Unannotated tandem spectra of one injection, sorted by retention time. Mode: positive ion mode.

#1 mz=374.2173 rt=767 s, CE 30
VERY STRONG: 88.1121. STRONG: 59.0604 61.8999 61.9204 74.0964.

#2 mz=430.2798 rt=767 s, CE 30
VERY STRONG: 88.1121. STRONG: 72.0558 102.1283 107.0523 125.0768 150.1306 347.8593.

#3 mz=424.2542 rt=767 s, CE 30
VERY STRONG: 65.1322 73.3958 88.1118 98.3055 133.0861 149.6411.

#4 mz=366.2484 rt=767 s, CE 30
VERY STRONG: 59.6949 68.1318 86.8240 138.6767 292.2617.

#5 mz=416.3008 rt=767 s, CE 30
VERY STRONG: 88.1122. MEDIUM: 142.9801 234.9441 371.0520.

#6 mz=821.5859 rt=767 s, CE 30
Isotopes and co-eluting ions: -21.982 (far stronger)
VERY STRONG: 184.0731. MEDIUM: 146.9813. WEAK: 86.0963 638.5221 762.5102.

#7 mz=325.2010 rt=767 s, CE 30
VERY STRONG: 56.2959 86.4154 100.2770 102.2101 121.0997 205.8951.

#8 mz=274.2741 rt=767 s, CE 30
VERY STRONG: 274.2743. STRONG: 113.0596 239.1287. MEDIUM: 101.8616 178.8577 193.1230.

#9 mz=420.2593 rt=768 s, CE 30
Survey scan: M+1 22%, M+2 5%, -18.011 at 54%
VERY STRONG: 59.0602 99.0439 111.0798 113.0597 318.3544 320.0787.

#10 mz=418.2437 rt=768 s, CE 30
VERY STRONG: 88.1121. MEDIUM: 74.0962 105.2690 125.6193 246.3776.

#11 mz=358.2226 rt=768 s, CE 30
VERY STRONG: 88.1120. STRONG: 277.5459. MEDIUM: 100.6289 124.4129 134.2765.

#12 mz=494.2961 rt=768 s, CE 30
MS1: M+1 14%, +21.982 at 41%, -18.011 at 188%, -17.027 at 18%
VERY STRONG: 53.6144 57.9446 84.8284 88.1120 102.6869 128.5884 136.0939 182.5795 435.6264.

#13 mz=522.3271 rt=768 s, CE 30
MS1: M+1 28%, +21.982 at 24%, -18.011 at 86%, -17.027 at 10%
VERY STRONG: 88.1120. STRONG: 56.4244 59.1137 245.2992 257.3566 257.7186.

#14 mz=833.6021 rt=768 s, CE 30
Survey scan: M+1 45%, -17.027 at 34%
VERY STRONG: 617.5510. MEDIUM: 102.0549 146.9821 150.8638 184.0740 650.5222 674.8546 774.5076.

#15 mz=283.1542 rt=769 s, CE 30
VERY STRONG: 98.0501 156.0688 194.1316 275.8644.

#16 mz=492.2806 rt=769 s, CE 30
VERY STRONG: 88.1119 102.1279. STRONG: 74.0963 82.8924 159.0093.

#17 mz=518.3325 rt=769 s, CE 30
VERY STRONG: 59.0605 88.1119. STRONG: 80.9401 457.2285 497.2724.

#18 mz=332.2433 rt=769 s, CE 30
VERY STRONG: 88.1119 309.9584. STRONG: 60.0806 117.0126 145.1142 220.0702 304.8534.

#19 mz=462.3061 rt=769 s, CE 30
VERY STRONG: 88.1120. STRONG: 59.0604 97.0647 102.1272 382.2323.

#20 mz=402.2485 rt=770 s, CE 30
VERY STRONG: 88.1117. STRONG: 102.1279. MEDIUM: 50.8834 52.7652 79.7369 266.5577.

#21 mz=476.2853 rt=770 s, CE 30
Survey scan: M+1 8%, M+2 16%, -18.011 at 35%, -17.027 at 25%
VERY STRONG: 88.1119. STRONG: 59.0602 97.0643 100.2480 102.5497.

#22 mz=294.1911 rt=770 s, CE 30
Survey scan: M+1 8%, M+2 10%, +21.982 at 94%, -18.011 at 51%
VERY STRONG: 51.7585 111.2922 126.8673 128.9152 207.4856.

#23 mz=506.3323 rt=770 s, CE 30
VERY STRONG: 88.1121. MEDIUM: 59.0603 68.5817 71.8579 72.5468 78.4669 90.3376 182.3790 274.6936.

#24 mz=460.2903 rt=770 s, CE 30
VERY STRONG: 88.1120 119.0847 159.0650 383.3173. STRONG: 59.0602 102.1272 130.1269 177.0184 221.0159 318.2502.

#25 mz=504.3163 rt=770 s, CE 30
VERY STRONG: 88.1121. STRONG: 102.1276 184.0564 482.8578.

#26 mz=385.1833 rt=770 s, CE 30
VERY STRONG: 97.0646 109.0650. STRONG: 88.1119 123.0411.

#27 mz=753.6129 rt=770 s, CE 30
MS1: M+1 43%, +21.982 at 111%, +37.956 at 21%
VERY STRONG: 184.0731. STRONG: 164.0084. MEDIUM: 120.9662 590.5236 612.5065 710.4819. WEAK: 139.0184 239.8590 360.2446.

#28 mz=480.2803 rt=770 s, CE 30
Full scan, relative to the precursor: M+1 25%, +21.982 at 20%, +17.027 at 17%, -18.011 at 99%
VERY STRONG: 88.1118. STRONG: 59.0602 68.0483 91.1274 96.8959 117.9930 185.9629.

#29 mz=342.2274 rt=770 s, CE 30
VERY STRONG: 88.1121. STRONG: 174.7895 191.8838 266.7347 316.6937.

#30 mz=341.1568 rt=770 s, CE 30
VERY STRONG: 55.1437 84.6915 341.1561.

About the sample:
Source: Caenorhabditis elegans
MS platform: Thermo Orbitrap ID-X Tribrid
Study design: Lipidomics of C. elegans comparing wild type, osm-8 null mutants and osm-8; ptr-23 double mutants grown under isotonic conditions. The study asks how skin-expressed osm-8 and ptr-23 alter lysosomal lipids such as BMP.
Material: whole worms (day 1 adults)
Medium: NGM plates with OP50, 51 mM NaCl
Method: positive mode lipidomics, C18
Time: day 1 adult
Genotype: osm-8(dr170) mutant
Data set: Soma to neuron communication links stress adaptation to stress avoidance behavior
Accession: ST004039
